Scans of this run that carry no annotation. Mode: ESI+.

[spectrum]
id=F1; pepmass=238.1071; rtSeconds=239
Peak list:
131.0856 [9]
138.0267 [5]
150.0556 [73]
164.0701 [11]
178.0825 [9]
178.1267 [10]
182.0684 [11]
190.9881 [8]
192.0676 [41]
193.0464 [10]
197.0207 [9]
205.0325 [11]
217.0785 [12]
238.1056 [100]

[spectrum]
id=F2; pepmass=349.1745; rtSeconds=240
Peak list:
151.0956 [6]
211.0784 [6]
212.1068 [8]
214.1222 [10]
227.1152 [5]
229.1333 [32]
242.1126 [9]
253.0845 [11]
257.1279 [100]
258.1270 [10]
285.1229 [18]
303.1341 [91]
304.1353 [6]
313.1051 [14]

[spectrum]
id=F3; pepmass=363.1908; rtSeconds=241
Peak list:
149.0202 [3]
150.0548 [20]
164.0697 [20]
178.0870 [5]
192.0633 [8]
209.1972 [4]
238.1089 [100]
239.1062 [11]
240.1088 [4]
308.6888 [3]
315.2360 [4]
361.2237 [3]

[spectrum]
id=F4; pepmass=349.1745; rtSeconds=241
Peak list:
91.0532 [11]
211.0807 [13]
214.1236 [12]
229.1316 [15]
253.0952 [14]
257.1285 [91]
259.1411 [11]
271.0972 [11]
285.1259 [29]
295.0985 [19]
303.1350 [100]
304.1392 [33]
313.1203 [19]
331.1126 [12]

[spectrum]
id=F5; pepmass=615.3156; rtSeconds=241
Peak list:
145.0598 [10]
202.0804 [12]
313.1470 [13]
321.1570 [10]
325.1592 [12]
344.1665 [11]
365.1514 [36]
492.2281 [13]
554.2485 [18]
612.2014 [14]
612.2983 [23]
613.2520 [12]
613.3131 [12]
615.3155 [100]

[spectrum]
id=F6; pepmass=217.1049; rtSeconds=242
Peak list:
84.0436 [7]
85.0679 [6]
95.0591 [5]
139.1140 [4]
149.1294 [8]
155.1056 [4]
157.0421 [6]
188.0247 [5]
195.0145 [5]
199.0349 [4]
204.0513 [7]
217.1051 [100]

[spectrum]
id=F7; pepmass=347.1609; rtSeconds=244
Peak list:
183.1201 [14]
226.0723 [20]
227.1191 [16]
241.0960 [27]
255.1107 [19]
257.1302 [15]
283.1056 [22]
285.1238 [100]
301.1175 [27]
302.1206 [13]
302.1354 [16]
303.1354 [68]
309.2649 [18]
329.2109 [19]

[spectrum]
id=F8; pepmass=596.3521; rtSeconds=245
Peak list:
166.0864 [13]
271.1427 [6]
285.1585 [18]
343.1657 [35]
344.1736 [48]
345.1792 [100]
346.1833 [23]
468.2544 [9]
469.2555 [6]
470.2641 [100]
471.2671 [19]
593.3309 [53]
594.3325 [21]
596.3484 [81]

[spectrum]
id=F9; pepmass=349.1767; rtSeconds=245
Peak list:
124.0761 [15]
185.0836 [8]
215.0827 [15]
215.1140 [11]
243.1125 [37]
244.1075 [8]
257.1283 [24]
285.0828 [11]
285.1231 [100]
286.1226 [9]
301.1201 [11]
303.1336 [76]
304.1362 [11]
347.2239 [17]

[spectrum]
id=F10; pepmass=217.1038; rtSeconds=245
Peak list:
107.0497 [8]
116.9857 [8]
150.9690 [6]
155.9747 [8]
168.9713 [8]
177.0010 [8]
183.0314 [7]
212.9457 [5]
217.1071 [100]

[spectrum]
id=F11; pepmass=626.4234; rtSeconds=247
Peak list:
157.1353 [6]
199.1786 [5]
216.1353 [9]
227.1735 [14]
241.1524 [6]
298.2074 [5]
299.2173 [6]
301.1929 [5]
329.2112 [6]
495.3363 [8]
513.3511 [6]
608.4079 [5]
623.0310 [5]
626.4235 [100]

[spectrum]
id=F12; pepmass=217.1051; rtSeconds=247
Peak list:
97.0625 [9]
123.0791 [11]
129.9987 [8]
136.0120 [10]
141.0492 [7]
150.0626 [13]
163.1517 [7]
173.9802 [19]
184.0020 [10]
187.0248 [8]
198.0699 [9]
199.1341 [10]
205.2059 [10]
217.1047 [100]

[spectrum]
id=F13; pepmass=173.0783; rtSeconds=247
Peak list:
121.0089 [14]
131.9236 [9]
132.0044 [10]
134.1224 [5]
148.0541 [10]
150.9663 [18]
154.9600 [9]
173.0788 [100]

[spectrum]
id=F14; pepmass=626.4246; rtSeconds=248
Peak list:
115.0866 [15]
141.0673 [15]
148.0742 [16]
298.2158 [17]
331.9525 [13]
384.2893 [12]
386.1908 [11]
399.2599 [17]
505.1682 [13]
584.2233 [14]
608.4092 [12]
609.4055 [12]
623.0239 [20]
626.4273 [100]

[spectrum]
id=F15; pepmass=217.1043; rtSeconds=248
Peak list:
144.0792 [6]
153.0204 [9]
163.1153 [9]
173.0795 [7]
176.0220 [7]
178.0023 [6]
181.1152 [6]
182.0452 [6]
187.9210 [8]
192.0353 [11]
193.0041 [9]
193.0282 [8]
195.0209 [8]
217.1028 [100]

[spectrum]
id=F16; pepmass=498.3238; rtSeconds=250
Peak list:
108.0489 [40]
161.1276 [14]
319.2334 [12]
327.2375 [15]
342.6675 [12]
398.3041 [21]
417.3219 [13]
434.3285 [58]
435.3360 [12]
462.2944 [13]
480.3112 [18]
482.3125 [18]
496.2837 [17]
498.3214 [100]

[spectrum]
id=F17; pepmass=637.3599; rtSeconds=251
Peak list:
243.1452 [17]
267.0794 [15]
272.0720 [18]
285.1261 [16]
317.0738 [15]
360.1718 [16]
374.0995 [18]
389.1270 [16]
406.2090 [16]
466.2315 [100]
467.2386 [30]
591.3194 [62]
624.0865 [16]
637.3616 [75]

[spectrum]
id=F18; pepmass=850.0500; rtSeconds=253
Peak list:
245.9366 [18]
335.2350 [13]
339.9398 [18]
353.2462 [39]
354.2476 [13]
371.2545 [55]
372.2599 [17]
389.2702 [30]
390.2719 [15]
407.2688 [12]
412.2956 [11]
807.9985 [100]
809.0074 [34]
850.0419 [42]

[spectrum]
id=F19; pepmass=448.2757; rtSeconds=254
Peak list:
135.1173 [40]
157.1032 [46]
185.1338 [37]
212.1543 [48]
255.2115 [38]
271.1878 [75]
316.2148 [47]
353.6677 [38]
395.2951 [100]
411.3078 [38]
413.3074 [53]
431.3156 [74]
446.2667 [44]
448.2795 [49]

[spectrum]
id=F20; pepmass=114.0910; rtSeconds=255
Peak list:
90.9479 [11]
114.0909 [100]

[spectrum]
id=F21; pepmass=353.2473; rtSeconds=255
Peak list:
81.0690 [12]
133.1031 [11]
135.1181 [13]
143.0833 [13]
155.0924 [8]
159.1189 [8]
183.1141 [10]
199.0604 [8]
207.0196 [10]
225.1624 [10]
254.1560 [8]
317.2010 [12]
322.1953 [10]
353.2505 [100]

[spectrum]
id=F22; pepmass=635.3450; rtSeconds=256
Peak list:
299.1388 [35]
358.1488 [31]
387.1911 [100]
388.1945 [23]
464.2162 [19]
465.2245 [22]
468.2503 [14]
510.2625 [23]
511.2685 [20]
589.3034 [31]
590.3074 [14]
591.3246 [15]
593.3416 [17]
635.3397 [62]

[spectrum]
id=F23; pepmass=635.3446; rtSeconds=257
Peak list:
357.1446 [11]
358.1555 [20]
387.1912 [100]
388.1966 [36]
389.1977 [9]
406.2089 [9]
464.2179 [33]
465.2279 [24]
466.2335 [9]
510.2573 [25]
511.2659 [25]
589.3050 [27]
590.2933 [10]
635.3466 [57]

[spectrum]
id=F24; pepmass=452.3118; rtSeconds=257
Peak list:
121.1010 [12]
129.0536 [8]
133.1025 [6]
140.0693 [7]
145.0989 [7]
156.0755 [10]
159.1140 [7]
254.2076 [7]
395.2832 [7]
406.3034 [15]
408.2939 [6]
416.2101 [6]
450.2988 [8]
452.3107 [100]

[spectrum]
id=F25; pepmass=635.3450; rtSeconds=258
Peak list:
297.1187 [12]
314.1569 [12]
346.1953 [15]
358.1506 [26]
387.1927 [100]
388.1934 [27]
464.2106 [22]
466.2301 [25]
467.2400 [14]
510.2637 [13]
512.2658 [15]
513.2833 [18]
589.2972 [25]
635.3407 [74]

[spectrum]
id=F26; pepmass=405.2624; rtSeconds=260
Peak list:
159.1153 [20]
169.1030 [21]
209.1329 [30]
227.1424 [24]
275.1631 [21]
333.2208 [32]
351.2328 [69]
352.2359 [29]
353.2396 [30]
369.2394 [56]
371.2619 [45]
387.2516 [78]
388.2558 [31]
405.2604 [100]

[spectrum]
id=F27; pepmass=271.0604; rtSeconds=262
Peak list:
83.0856 [6]
128.0598 [10]
159.1158 [8]
197.0224 [9]
208.1225 [9]
210.1134 [8]
215.0696 [9]
246.1274 [8]
249.1195 [9]
255.1034 [8]
258.1444 [7]
258.3230 [8]
260.1502 [9]
271.0592 [100]

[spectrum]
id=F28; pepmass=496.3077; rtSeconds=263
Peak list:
81.0754 [10]
108.0508 [19]
123.0820 [10]
137.0553 [11]
143.0881 [16]
177.1610 [11]
183.1142 [14]
305.2123 [12]
317.0775 [15]
335.2386 [17]
353.2427 [18]
396.2904 [41]
414.2920 [28]
496.3117 [100]

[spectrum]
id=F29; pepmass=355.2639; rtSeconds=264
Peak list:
81.0784 [15]
93.0689 [17]
131.0820 [20]
187.1439 [19]
188.9959 [17]
213.1606 [20]
227.7549 [22]
232.1105 [16]
297.1668 [15]
301.2144 [17]
312.0587 [17]
319.2424 [20]
350.1834 [18]
355.2632 [100]

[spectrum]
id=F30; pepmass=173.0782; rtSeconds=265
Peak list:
102.0151 [12]
105.0628 [7]
114.0934 [16]
131.0030 [7]
149.9363 [9]
150.0159 [9]
169.0686 [13]
173.0797 [100]

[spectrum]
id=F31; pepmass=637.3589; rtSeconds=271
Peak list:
285.1601 [12]
343.1728 [22]
344.1768 [33]
387.1868 [16]
438.2024 [11]
466.2326 [100]
467.2426 [28]
468.2499 [42]
469.2479 [12]
591.3168 [71]
592.3300 [13]
593.3292 [12]
635.3456 [12]
637.3569 [38]

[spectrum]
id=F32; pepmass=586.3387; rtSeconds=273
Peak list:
163.1504 [25]
171.1201 [14]
185.1356 [20]
189.1642 [12]
199.1418 [15]
201.1673 [12]
221.1542 [12]
291.0920 [14]
453.3351 [64]
454.3373 [16]
471.3460 [100]
472.3538 [15]
489.3611 [16]
586.3400 [15]

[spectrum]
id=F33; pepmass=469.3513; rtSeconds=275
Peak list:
143.0809 [30]
145.0492 [30]
147.1170 [31]
185.1308 [26]
209.1335 [31]
253.1935 [29]
271.2032 [28]
303.0528 [36]
333.2269 [26]
344.1393 [28]
371.2164 [48]
397.3100 [63]
415.3185 [28]
469.3526 [100]

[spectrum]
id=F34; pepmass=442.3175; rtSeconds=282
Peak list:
145.0986 [20]
198.1340 [23]
208.1404 [15]
235.1654 [17]
243.1838 [17]
259.1461 [15]
269.1905 [14]
353.2438 [60]
354.2550 [14]
371.2590 [100]
389.2646 [76]
390.2725 [20]
407.2964 [18]
442.3186 [57]

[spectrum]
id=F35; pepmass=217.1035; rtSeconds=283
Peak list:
132.9581 [6]
136.9545 [5]
154.0346 [10]
155.9803 [9]
158.0038 [8]
173.9830 [12]
176.1452 [6]
210.9887 [7]
217.1050 [100]

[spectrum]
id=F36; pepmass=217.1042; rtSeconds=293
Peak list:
99.0442 [15]
130.0920 [9]
169.0859 [11]
199.1763 [9]
204.0546 [21]
204.1447 [12]
217.1060 [100]

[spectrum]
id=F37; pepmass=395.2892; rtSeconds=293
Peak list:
87.0928 [6]
137.0557 [3]
163.0698 [4]
175.0736 [5]
175.1107 [4]
255.1726 [6]
330.2392 [10]
359.2708 [12]
360.2597 [4]
377.2824 [39]
378.2831 [12]
393.1837 [4]
393.2321 [4]
395.2936 [100]

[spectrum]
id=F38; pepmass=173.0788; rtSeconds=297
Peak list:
149.9455 [6]
150.0144 [6]
150.9684 [10]
155.9787 [6]
167.0816 [7]
168.0971 [9]
173.0786 [100]

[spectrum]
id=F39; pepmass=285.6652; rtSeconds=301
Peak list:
175.0203 [15]
185.0452 [17]
206.1146 [20]
215.1191 [100]
224.1246 [86]
233.1301 [63]
239.0968 [17]
242.1342 [38]
251.1392 [47]
260.1103 [14]
260.1440 [38]
263.1442 [32]
272.1565 [67]
274.1720 [18]

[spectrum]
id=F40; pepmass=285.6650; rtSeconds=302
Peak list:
95.0869 [28]
123.0252 [23]
175.0790 [31]
176.0237 [24]
189.0828 [26]
206.1166 [47]
215.1218 [38]
216.1237 [24]
224.1269 [96]
231.0779 [50]
233.1301 [100]
251.1401 [69]
260.1451 [31]
272.1566 [31]

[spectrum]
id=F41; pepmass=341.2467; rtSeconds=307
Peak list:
107.0843 [10]
131.0853 [21]
161.1308 [15]
163.0778 [13]
171.0663 [12]
171.1111 [16]
185.1326 [20]
187.1497 [26]
199.1408 [18]
227.1793 [16]
302.0611 [11]
316.6674 [13]
328.6550 [12]
341.2453 [100]

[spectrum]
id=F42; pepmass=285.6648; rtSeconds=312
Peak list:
144.0568 [11]
160.1197 [11]
176.0743 [13]
215.1187 [88]
224.1230 [100]
225.1248 [12]
233.1299 [58]
250.1348 [11]
254.1482 [17]
260.1487 [15]
263.1516 [42]
267.0904 [11]
272.1528 [78]
274.1572 [33]

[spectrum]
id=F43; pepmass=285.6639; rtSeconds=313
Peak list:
81.0709 [10]
171.0361 [10]
205.1040 [11]
215.1205 [89]
218.1248 [11]
224.1238 [100]
233.1291 [50]
239.1797 [10]
242.1338 [15]
251.1409 [10]
254.1473 [11]
263.1157 [10]
263.1494 [32]
272.1549 [47]

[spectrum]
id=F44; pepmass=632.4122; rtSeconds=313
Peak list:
159.1175 [5]
337.2568 [4]
355.2598 [9]
356.2657 [4]
373.2667 [6]
411.2155 [6]
429.2331 [14]
430.2310 [6]
447.2409 [26]
448.2468 [10]
449.2531 [4]
465.2545 [8]
622.8801 [4]
632.4133 [100]

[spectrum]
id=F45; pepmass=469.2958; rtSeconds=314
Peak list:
159.1169 [13]
355.2618 [28]
356.2682 [12]
373.2772 [13]
429.2311 [26]
431.2724 [15]
437.2743 [30]
446.2783 [100]
446.7798 [52]
447.2441 [94]
448.2440 [17]
448.7856 [17]
457.7853 [11]
465.2523 [16]

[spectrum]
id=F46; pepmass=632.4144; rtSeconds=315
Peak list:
120.0934 [11]
149.1300 [11]
173.1368 [12]
187.0765 [11]
215.0761 [10]
243.1361 [10]
283.1043 [12]
365.2879 [12]
429.2411 [13]
447.2452 [31]
531.2800 [11]
591.6562 [14]
605.3981 [19]
632.4160 [100]

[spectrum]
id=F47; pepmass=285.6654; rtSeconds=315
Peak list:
121.1014 [24]
172.0836 [20]
205.0317 [18]
215.1248 [35]
223.1185 [18]
224.1190 [57]
233.1301 [59]
242.1373 [53]
251.1464 [18]
252.3161 [17]
254.1349 [28]
263.1502 [43]
272.1514 [100]
284.1524 [17]

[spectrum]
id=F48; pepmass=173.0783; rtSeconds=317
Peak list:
126.0215 [8]
126.9934 [5]
127.0408 [5]
131.0003 [11]
132.0011 [5]
132.1021 [5]
146.0635 [8]
150.0139 [5]
168.9511 [3]
173.0786 [100]

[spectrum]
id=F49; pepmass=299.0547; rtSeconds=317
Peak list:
86.0932 [12]
111.1172 [10]
130.0878 [10]
147.0824 [10]
169.1112 [14]
195.0480 [14]
213.0531 [21]
239.0694 [15]
252.1206 [15]
266.1366 [12]
269.0485 [20]
273.1588 [12]
293.9485 [10]
299.0565 [100]

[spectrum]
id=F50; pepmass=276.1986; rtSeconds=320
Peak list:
84.0929 [11]
123.0455 [14]
163.1470 [27]
181.1579 [30]
191.1487 [12]
199.1812 [14]
213.0158 [12]
225.1133 [13]
231.1741 [11]
257.1467 [12]
259.1371 [12]
259.1702 [100]
260.1744 [14]
276.1971 [32]

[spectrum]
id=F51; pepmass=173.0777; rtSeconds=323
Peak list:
109.9698 [6]
121.0043 [5]
126.1268 [5]
131.0852 [7]
131.9315 [11]
133.9266 [4]
139.0177 [6]
145.1052 [8]
149.9470 [7]
150.9678 [9]
151.9380 [9]
155.9746 [6]
173.0775 [100]

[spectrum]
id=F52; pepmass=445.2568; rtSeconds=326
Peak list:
129.0518 [4]
133.0643 [14]
134.0692 [5]
135.0780 [4]
147.0837 [4]
253.2011 [4]
277.1801 [4]
297.0769 [4]
427.2442 [20]
429.6798 [4]
443.2815 [5]
443.3089 [4]
443.3517 [5]
445.2567 [100]

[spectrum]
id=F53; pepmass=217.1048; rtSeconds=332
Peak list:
145.0869 [8]
150.9711 [6]
158.0809 [8]
165.0039 [6]
172.9076 [9]
188.0206 [5]
189.0443 [4]
217.1049 [100]

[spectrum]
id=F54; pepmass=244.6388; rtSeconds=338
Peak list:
83.0840 [12]
105.0693 [13]
112.0469 [12]
157.0179 [14]
157.1018 [14]
164.0780 [17]
170.0762 [15]
178.0958 [13]
183.0898 [37]
198.1411 [15]
215.1213 [36]
224.1288 [22]
233.1310 [100]
242.1358 [61]

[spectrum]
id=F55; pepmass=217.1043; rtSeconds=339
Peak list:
83.0849 [12]
116.9832 [13]
144.9800 [12]
192.9614 [12]
201.1389 [12]
203.0915 [16]
217.1052 [100]

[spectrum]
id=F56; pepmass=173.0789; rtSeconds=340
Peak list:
130.1210 [11]
133.0077 [14]
149.9409 [6]
149.9635 [8]
150.0186 [13]
150.9682 [8]
167.0127 [9]
173.0788 [100]

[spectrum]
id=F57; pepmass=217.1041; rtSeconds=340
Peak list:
80.9476 [4]
173.1189 [4]
174.9916 [9]
181.9984 [10]
217.1053 [100]

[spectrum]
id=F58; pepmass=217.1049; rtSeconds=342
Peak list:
177.0022 [5]
190.0401 [15]
199.1082 [9]
200.0922 [10]
217.1033 [100]

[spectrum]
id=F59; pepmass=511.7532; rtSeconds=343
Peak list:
159.1176 [9]
189.0089 [13]
203.0216 [10]
203.1788 [10]
215.1757 [10]
279.0407 [25]
425.1005 [23]
481.0930 [33]
482.0945 [15]
491.2317 [13]
500.2523 [100]
500.7455 [51]
501.2526 [21]
509.2456 [11]

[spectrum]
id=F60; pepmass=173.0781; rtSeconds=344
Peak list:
113.0941 [9]
119.9705 [6]
150.0082 [13]
173.0798 [100]

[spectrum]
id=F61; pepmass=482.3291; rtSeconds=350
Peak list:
75.0259 [33]
92.0557 [17]
159.1157 [16]
174.0954 [15]
183.1162 [29]
319.2436 [29]
337.2520 [52]
428.2990 [100]
430.3054 [25]
446.3110 [69]
452.2159 [20]
464.3206 [31]
480.2113 [45]
482.3257 [80]

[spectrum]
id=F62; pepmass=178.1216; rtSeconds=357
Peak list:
101.9520 [9]
114.9693 [8]
117.0330 [12]
119.0483 [22]
176.0272 [10]
178.1245 [100]

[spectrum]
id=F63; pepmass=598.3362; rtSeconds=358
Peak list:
135.1181 [5]
146.0598 [11]
147.0645 [5]
162.0552 [76]
163.0554 [15]
190.0515 [28]
191.0496 [6]
208.0608 [100]
209.0627 [6]
355.2672 [10]
449.3060 [5]
575.2877 [7]
580.3264 [6]
598.3333 [14]

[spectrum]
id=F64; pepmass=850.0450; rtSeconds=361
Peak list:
136.0814 [9]
322.1144 [8]
339.2670 [16]
509.3169 [8]
563.9503 [9]
675.9931 [14]
693.9974 [9]
808.0021 [100]
808.9880 [19]
846.1719 [10]
846.3041 [10]
846.7036 [8]
848.3528 [10]
850.0551 [43]

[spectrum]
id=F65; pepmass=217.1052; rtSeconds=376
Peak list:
98.9740 [8]
133.9689 [12]
150.9671 [9]
151.9316 [4]
173.9846 [6]
190.9607 [7]
192.9864 [9]
200.1291 [6]
205.0787 [9]
217.1037 [100]

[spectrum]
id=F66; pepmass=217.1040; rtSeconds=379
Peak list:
107.0846 [9]
112.0774 [9]
116.9953 [9]
133.0983 [10]
133.9597 [8]
145.1004 [10]
167.0326 [9]
168.0247 [8]
173.9842 [11]
176.0090 [10]
193.9655 [6]
217.1045 [100]

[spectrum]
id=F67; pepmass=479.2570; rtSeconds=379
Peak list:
117.0707 [29]
134.0565 [20]
206.1033 [37]
240.1922 [20]
384.3004 [23]
386.2165 [100]
387.2176 [20]
423.2964 [19]
445.3438 [25]
461.2393 [68]
462.3395 [22]
462.3704 [21]
463.3549 [30]
479.2581 [88]

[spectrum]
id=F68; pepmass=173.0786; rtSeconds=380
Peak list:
97.0640 [6]
128.0736 [6]
128.1084 [5]
131.9290 [10]
149.9382 [25]
150.9659 [6]
167.9623 [3]
173.0787 [100]

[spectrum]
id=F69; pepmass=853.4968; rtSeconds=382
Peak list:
120.0796 [17]
127.0399 [18]
169.0511 [38]
187.0601 [59]
247.0808 [69]
248.0838 [17]
379.1236 [30]
421.3507 [17]
439.3523 [24]
440.3694 [16]
457.3722 [22]
808.0014 [100]
809.0114 [25]
850.0469 [20]

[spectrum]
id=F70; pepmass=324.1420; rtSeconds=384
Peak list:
109.0638 [11]
155.0293 [75]
159.1197 [10]
167.0363 [10]
175.1098 [13]
209.0503 [14]
236.0975 [12]
257.1611 [14]
277.1382 [10]
278.8969 [10]
279.1183 [14]
302.1555 [12]
322.1623 [11]
324.1406 [100]

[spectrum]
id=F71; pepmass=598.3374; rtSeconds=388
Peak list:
116.0517 [3]
162.0562 [51]
163.0610 [6]
171.1117 [4]
190.0485 [12]
208.0604 [100]
209.0652 [9]
337.2621 [3]
340.9773 [3]
355.2642 [19]
511.3101 [4]
562.3096 [10]
580.3306 [7]
598.3325 [13]

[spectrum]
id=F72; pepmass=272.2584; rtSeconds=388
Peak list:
79.0532 [13]
85.0982 [12]
95.0832 [15]
97.0661 [13]
210.2198 [10]
213.0136 [10]
224.2365 [8]
226.2517 [15]
242.2538 [20]
247.9998 [12]
254.2456 [15]
255.2546 [12]
264.1406 [16]
272.2549 [100]

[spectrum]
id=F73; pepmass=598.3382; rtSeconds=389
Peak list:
145.1051 [5]
147.1147 [7]
158.0440 [4]
162.0545 [64]
173.1274 [6]
190.0496 [8]
208.0603 [100]
209.0665 [10]
245.1580 [5]
355.2615 [37]
356.2608 [10]
562.3209 [4]
580.3252 [6]
598.3398 [6]

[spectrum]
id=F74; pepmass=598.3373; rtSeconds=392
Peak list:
146.0600 [21]
147.0662 [5]
162.0543 [72]
162.1125 [8]
163.0600 [11]
190.0490 [29]
191.0521 [6]
208.0593 [100]
209.0634 [21]
239.1774 [5]
355.2627 [45]
356.2646 [28]
557.8672 [4]
562.3027 [5]

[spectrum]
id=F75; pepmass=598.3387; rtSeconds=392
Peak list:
146.0639 [6]
162.0554 [49]
162.1121 [14]
163.0580 [8]
163.1138 [5]
190.0508 [21]
208.0597 [100]
209.0657 [13]
213.1650 [3]
273.1830 [4]
355.2652 [37]
356.2686 [7]
596.3387 [10]
598.3369 [6]

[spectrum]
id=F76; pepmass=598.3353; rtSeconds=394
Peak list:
159.1188 [6]
162.0544 [42]
162.1118 [26]
190.0493 [10]
208.0597 [100]
209.0614 [8]
254.2027 [6]
355.2639 [20]
376.1778 [5]
510.7989 [7]
580.3356 [5]
595.2676 [5]
596.3280 [5]
596.3787 [8]

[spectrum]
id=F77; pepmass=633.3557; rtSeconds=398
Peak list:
89.0638 [5]
143.0861 [7]
145.0736 [6]
146.0602 [5]
164.0383 [5]
179.1832 [5]
319.0791 [5]
346.7616 [4]
365.2218 [5]
501.2947 [7]
504.3209 [6]
589.2639 [5]
631.3015 [7]
633.3538 [100]

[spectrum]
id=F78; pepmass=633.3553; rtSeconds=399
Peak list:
87.0457 [12]
123.1158 [15]
175.0625 [12]
211.1788 [11]
332.1780 [12]
357.8488 [12]
437.3562 [13]
487.2599 [12]
504.3173 [13]
513.2771 [12]
548.2849 [12]
549.0884 [12]
591.3232 [14]
633.3595 [100]

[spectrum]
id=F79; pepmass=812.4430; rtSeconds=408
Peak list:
123.1173 [10]
135.1155 [14]
191.1797 [18]
201.1653 [21]
203.1778 [11]
205.1942 [44]
206.1974 [11]
247.1695 [19]
261.1823 [24]
361.0358 [30]
439.3564 [100]
440.3567 [33]
552.5396 [11]
812.4471 [50]

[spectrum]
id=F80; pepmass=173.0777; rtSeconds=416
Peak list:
130.9459 [5]
131.9286 [5]
149.9427 [12]
150.0169 [17]
155.9684 [6]
173.0795 [100]

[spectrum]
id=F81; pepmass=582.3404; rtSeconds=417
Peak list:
143.0864 [3]
146.0609 [64]
147.0459 [4]
173.0925 [3]
174.0556 [27]
175.0582 [5]
192.0649 [100]
193.0410 [4]
193.0685 [12]
287.2030 [3]
355.2649 [31]
356.2634 [14]
373.2727 [7]
564.3301 [4]

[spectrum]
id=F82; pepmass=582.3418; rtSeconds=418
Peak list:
146.0603 [55]
147.0635 [7]
174.0543 [20]
192.0647 [100]
193.0723 [8]
239.1861 [5]
247.2126 [5]
355.2623 [27]
356.2669 [14]
373.2747 [10]
546.3127 [6]
562.3281 [6]
564.3260 [8]
582.3492 [8]

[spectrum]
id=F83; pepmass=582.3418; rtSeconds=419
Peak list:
128.0485 [5]
129.1043 [3]
146.0611 [53]
149.1295 [4]
174.0548 [33]
192.0652 [100]
193.0673 [10]
245.1552 [4]
254.2033 [4]
259.1701 [4]
355.2625 [41]
356.2701 [12]
546.3270 [5]
564.3344 [5]

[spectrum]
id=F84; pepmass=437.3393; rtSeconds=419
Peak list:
82.0739 [7]
147.1153 [14]
149.1309 [12]
159.1154 [11]
173.1360 [11]
189.1619 [12]
191.1833 [14]
227.1852 [7]
268.2626 [19]
299.2583 [100]
300.2647 [16]
381.3250 [8]
422.2638 [15]
435.2749 [7]

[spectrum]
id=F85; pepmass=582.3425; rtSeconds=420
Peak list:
133.0995 [4]
146.0600 [67]
147.0619 [4]
173.1324 [4]
174.0562 [35]
192.0656 [100]
193.0701 [14]
213.1662 [4]
355.2641 [52]
356.2684 [4]
373.2686 [8]
546.3200 [6]
564.3360 [6]
582.3481 [4]

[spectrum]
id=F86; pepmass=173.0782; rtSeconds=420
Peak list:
90.9406 [6]
125.9656 [8]
131.9314 [10]
149.9396 [12]
150.0115 [5]
153.9632 [6]
173.0778 [100]

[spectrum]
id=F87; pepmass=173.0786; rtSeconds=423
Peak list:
133.9264 [12]
149.9386 [13]
150.0132 [33]
167.9706 [21]
173.0771 [100]

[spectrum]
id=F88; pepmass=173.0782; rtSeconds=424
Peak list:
86.0910 [9]
100.0739 [12]
132.0020 [10]
149.9397 [7]
149.9749 [5]
155.9758 [8]
167.9486 [4]
173.0776 [100]

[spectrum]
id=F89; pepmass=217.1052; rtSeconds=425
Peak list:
97.9912 [16]
121.0067 [11]
128.0832 [17]
133.9299 [5]
150.9664 [12]
199.1613 [16]
202.1044 [12]
214.0585 [7]
217.1028 [100]

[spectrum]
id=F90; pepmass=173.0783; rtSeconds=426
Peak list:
90.9439 [5]
98.9863 [6]
125.9662 [7]
128.0991 [7]
149.9405 [15]
150.0123 [13]
155.9672 [7]
173.0796 [100]

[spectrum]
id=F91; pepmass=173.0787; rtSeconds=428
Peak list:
131.9304 [9]
131.9752 [13]
132.0011 [9]
149.9578 [12]
155.9738 [9]
167.9718 [9]
173.0784 [100]

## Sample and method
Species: Mus musculus
Acquired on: Bruker impact HD (Q-TOF)
Preparation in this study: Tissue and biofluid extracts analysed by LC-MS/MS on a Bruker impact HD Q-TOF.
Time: embryonic day 17.5
Project: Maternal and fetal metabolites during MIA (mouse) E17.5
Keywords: Microbiome, pregnancy, fetomaternal
